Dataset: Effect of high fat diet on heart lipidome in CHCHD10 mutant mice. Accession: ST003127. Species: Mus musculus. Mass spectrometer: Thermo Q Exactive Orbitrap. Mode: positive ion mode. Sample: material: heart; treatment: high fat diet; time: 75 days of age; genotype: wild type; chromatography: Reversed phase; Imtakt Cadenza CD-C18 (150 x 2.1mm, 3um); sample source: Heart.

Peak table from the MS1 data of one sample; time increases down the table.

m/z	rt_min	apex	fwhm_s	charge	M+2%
1001.8912	23.35	3.1e5	11	-	-
550.6276	23.35	3.0e5	31	-	-
837.5205	23.37	6.1e6	6	1	10
942.8093	23.37	3.3e6	12	1	-
856.7239	23.37	2.1e6	12	1	17
1059.8503	23.37	1.6e6	18	-	-
776.5571	23.37	1.0e6	17	1	-
1045.8022	23.37	9.0e5	5	-	-
1044.7978	23.37	7.4e5	11	-	-
1035.8482	23.37	6.1e5	14	-	-
587.5395	23.37	5.9e5	13	-	-
759.6354	23.37	4.7e5	14	-	-
790.5733	23.37	4.7e5	18	-	-
614.5710	23.37	4.3e5	11	-	-
792.5882	23.37	4.2e5	8	-	-
663.9480	23.37	4.1e5	14	-	-
665.4599	23.37	3.7e5	18	-	-
828.7066	23.37	3.6e5	6	-	-
975.8758	23.37	3.6e5	10	-	-
661.9506	23.37	3.6e5	17	-	-
832.8827	23.37	3.3e5	7	-	-
852.7066	23.37	3.3e5	7	-	-
369.3509	23.37	3.2e5	8	-	-
846.2903	23.37	3.0e5	14	1	-
726.6593	23.39	8.4e5	14	1	-
753.6780	23.39	6.5e5	13	-	-
698.6641	23.39	5.6e5	11	1	-
412.4505	23.39	5.5e5	8	-	-
1046.8529	23.39	4.3e5	7	1	-
768.7428	23.39	3.6e5	7	-	-
438.3782	23.39	3.1e5	23	-	-
834.5964	23.41	4.1e6	33	1	-
786.5996	23.41	2.8e6	16	1	-
760.5842	23.41	1.9e6	26	1	25
792.5528	23.41	1.8e6	17	1	-
806.5686	23.41	1.6e6	17	1	-
758.5678	23.41	1.5e6	16	1	-
768.5521	23.41	1.3e6	17	-	-
808.5820	23.41	1.1e6	12	1	-
724.6802	23.41	1.1e6	10	1	-
784.5839	23.41	8.6e5	14	1	-
912.7601	23.41	6.9e5	13	1	-
828.7781	23.41	5.0e5	13	-	-
790.5363	23.41	3.7e5	14	1	-
896.7109	23.41	3.1e5	6	-	-
764.5207	23.41	3.0e5	12	-	-
782.5692	23.43	1.3e6	16	1	-
748.5257	23.43	8.7e5	11	1	-
924.8002	23.43	4.7e5	11	1	-
660.9518	23.43	4.4e5	12	-	-
774.5415	23.43	4.3e5	14	1	-
808.6598	23.43	4.2e5	5	1	-
952.8293	23.43	4.2e5	8	-	-
752.5581	23.43	4.0e5	16	-	-
887.7501	23.43	4.0e5	8	-	-
766.5358	23.43	3.7e5	8	-	-
904.9404	23.43	3.2e5	8	-	-
1084.8652	23.45	4.9e6	10	1	28
778.6906	23.45	1.7e6	16	1	-
966.8100	23.45	1.6e6	24	1	-
752.6747	23.45	1.6e6	13	-	-
950.8166	23.45	7.5e5	6	1	-
965.6971	23.45	7.5e5	6	1	-
992.8254	23.45	5.0e5	12	1	92
849.7717	23.45	4.9e5	17	-	-
665.6422	23.45	4.6e5	10	-	-
739.7360	23.45	4.5e5	6	-	-
597.4871	23.45	3.0e5	7	-	-
781.6480	23.47	3.5e6	8	1	27
1028.8619	23.47	1.2e6	7	1	-
968.8207	23.47	1.2e6	14	-	-
900.8010	23.47	1.1e6	18	-	-
874.7854	23.47	1.0e6	16	1	-
662.9467	23.47	9.1e5	27	-	-
1047.8159	23.47	8.8e5	8	-	-
1014.8471	23.47	7.7e5	11	1	-
964.8339	23.47	7.1e5	6	1	-
388.3413	23.47	6.6e5	25	-	-
907.7571	23.47	5.8e5	10	-	-
910.7843	23.47	5.3e5	12	1	-
923.7105	23.47	4.6e5	7	1	-
980.8528	23.47	4.3e5	6	-	-
886.7869	23.47	4.3e5	13	1	-
847.6774	23.47	4.3e5	10	-	-
341.3045	23.47	4.1e5	22	-	-
822.7526	23.47	3.7e5	25	-	-
878.7792	23.47	3.6e5	10	-	-
1020.7991	23.49	2.9e6	11	1	-
949.7249	23.49	1.3e6	8	1	-
831.7241	23.49	1.0e6	12	1	-
936.8011	23.49	8.7e5	6	1	-
884.7564	23.49	7.6e5	5	-	-
986.8143	23.49	7.3e5	8	-	-
904.8086	23.49	5.7e5	6	1	-
861.7722	23.49	4.0e5	16	-	-
848.8047	23.49	3.9e5	12	-	-
930.7563	23.49	3.5e5	10	-	-
821.6612	23.49	3.4e5	10	-	-
960.7970	23.49	3.3e5	5	-	-
529.4395	23.49	3.1e5	17	-	-
